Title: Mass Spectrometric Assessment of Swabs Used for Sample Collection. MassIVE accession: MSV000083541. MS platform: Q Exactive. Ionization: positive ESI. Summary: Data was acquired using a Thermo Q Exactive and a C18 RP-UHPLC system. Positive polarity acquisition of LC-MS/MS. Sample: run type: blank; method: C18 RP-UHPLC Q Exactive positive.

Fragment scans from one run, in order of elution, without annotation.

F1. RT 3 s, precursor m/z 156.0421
156.0423	100
113.9638	86
72.9374	60
131.9743	44
90.9478	22
74.0967	22
132.9586	11
130.0629	10

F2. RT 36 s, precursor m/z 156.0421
156.0422	100
113.9638	95
72.9374	69
131.9743	64
90.9477	30
74.0967	18
130.0629	13
132.9585	13
115.9643	11
114.9662	5
108.9583	4

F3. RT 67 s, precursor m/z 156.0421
156.0422	100
113.9637	46
72.9374	32
131.9743	26
74.0967	19
130.0629	14
90.9478	13
132.9584	10
115.9640	3
108.9585	3
56.9652	2

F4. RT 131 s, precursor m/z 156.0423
113.9639	100
156.0424	96
72.9375	62
131.9745	47
90.9477	23
74.0967	19
130.0630	8
115.9642	7

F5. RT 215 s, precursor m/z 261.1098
261.1097	100
84.9598	11
102.0657	3
73.9316	2

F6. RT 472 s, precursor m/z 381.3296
381.3303	100
145.0433	22
129.0482	16
363.3216	6
314.0914	4

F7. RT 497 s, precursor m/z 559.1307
559.1335	100
163.8972	8
209.8753	7
178.9614	6

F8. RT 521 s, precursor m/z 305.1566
305.1581	100
80.0497	8
90.9767	7
292.2759	4
144.8171	4
127.0107	3
79.9719	3
